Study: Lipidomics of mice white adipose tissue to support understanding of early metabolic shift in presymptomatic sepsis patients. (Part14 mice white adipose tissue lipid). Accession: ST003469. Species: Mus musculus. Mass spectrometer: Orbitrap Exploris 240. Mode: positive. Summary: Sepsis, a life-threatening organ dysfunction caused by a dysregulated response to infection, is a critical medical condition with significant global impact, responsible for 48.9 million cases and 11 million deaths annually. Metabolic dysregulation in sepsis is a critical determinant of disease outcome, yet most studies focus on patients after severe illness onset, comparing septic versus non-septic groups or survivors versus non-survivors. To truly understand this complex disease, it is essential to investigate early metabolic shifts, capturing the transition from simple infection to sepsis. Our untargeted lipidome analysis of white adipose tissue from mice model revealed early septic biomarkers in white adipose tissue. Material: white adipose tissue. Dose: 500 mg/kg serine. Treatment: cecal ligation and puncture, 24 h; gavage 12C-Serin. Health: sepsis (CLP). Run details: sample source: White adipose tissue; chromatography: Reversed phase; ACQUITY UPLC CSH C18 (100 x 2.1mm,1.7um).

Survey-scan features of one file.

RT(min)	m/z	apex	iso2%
10.21	968.213	4.1e5	-
10.21	1010.250	3.5e5	-
10.21	866.544	3.5e5	-
10.21	970.210	2.8e5	-
10.22	1026.282	1.3e6	-
10.22	1006.167	1.1e6	73
10.22	1003.531	3.4e5	-
10.22	906.547	3.2e5	-
10.22	794.606	3.1e5	-
10.22	701.409	2.8e5	-
10.23	786.676	2.2e6	-
10.23	1040.300	1.5e6	77
10.23	797.592	7.9e5	-
10.23	768.555	5.2e5	-
10.23	991.189	5.1e5	-
10.23	840.069	3.7e5	-
10.23	1198.373	3.3e5	-
10.23	1225.882	3.0e5	-
10.24	809.084	9.0e5	-
10.24	859.692	7.9e5	-
10.24	844.651	7.6e5	-
10.24	942.560	6.9e5	-
10.24	1044.294	5.8e5	-
10.24	1013.563	4.6e5	-
10.24	564.534	4.1e5	-
10.24	886.526	3.1e5	-
10.25	870.552	1.4e6	-
10.25	412.778	8.6e5	-
10.25	945.577	7.0e5	-
10.25	938.539	6.5e5	-
10.25	990.189	4.7e5	-
10.25	969.207	4.4e5	-
10.25	967.211	4.4e5	-
10.25	1224.372	3.7e5	-
10.25	1190.388	3.6e5	-
10.26	1005.166	1.3e6	-
10.26	876.570	9.4e5	-
10.26	805.575	9.0e5	-
10.26	845.652	7.7e5	-
10.26	970.555	5.5e5	-
10.26	893.557	4.5e5	-
10.26	1199.374	4.4e5	-
10.26	726.542	3.8e5	-
10.26	748.586	3.7e5	-
10.26	787.454	3.3e5	-
10.28	1198.873	6.1e5	-
10.28	839.569	5.4e5	-
10.29	871.559	7.1e5	-
10.29	860.523	3.3e5	-
10.30	1043.299	8.5e5	-
10.30	834.599	4.0e5	-
10.31	1399.074	1.7e6	57
10.32	679.471	1.1e6	-
10.32	704.212	4.7e5	-
10.33	371.241	3.6e5	-
10.33	649.552	3.2e5	-
10.34	663.496	2.0e6	-
10.34	1253.988	4.4e5	-
10.34	708.023	3.6e5	-
10.35	652.532	6.5e5	-
10.35	752.559	3.3e5	-
10.35	657.488	2.8e5	-
10.36	728.230	9.3e5	-
10.36	686.572	8.1e5	-
10.36	634.540	8.1e5	-
10.36	1086.251	5.3e5	109
10.36	744.447	2.9e5	-
10.37	591.499	3.8e6	10
10.37	337.274	2.1e6	-
10.37	1072.234	1.3e6	90
10.37	675.451	9.8e5	-
10.37	729.229	7.4e5	-
10.37	622.540	7.0e5	-
10.37	730.227	5.8e5	-
10.37	587.465	2.8e5	-
10.38	1100.266	3.4e6	102
10.38	311.258	1.5e6	-
10.38	664.587	1.4e6	-
10.38	236.168	3.0e5	-
10.38	274.274	2.9e5	-
10.41	743.438	4.4e5	-
10.41	817.300	3.8e5	-
10.41	438.379	2.8e5	-
10.45	803.286	1.1e6	-
10.45	955.283	6.2e5	-
10.45	969.298	3.2e5	-
10.46	1162.233	1.3e6	40
10.46	1161.233	1.0e6	-
10.46	927.252	1.0e6	-
10.46	761.238	6.0e5	-
10.46	1132.199	4.9e5	-
10.46	1134.199	3.9e5	-
10.46	512.415	3.2e5	-
10.47	762.236	4.9e5	-
10.47	816.300	3.6e5	-
10.47	468.389	3.1e5	-
10.47	239.149	3.1e5	-
10.48	802.284	1.6e6	-
10.48	1104.171	1.3e6	100
10.48	982.312	1.0e6	71
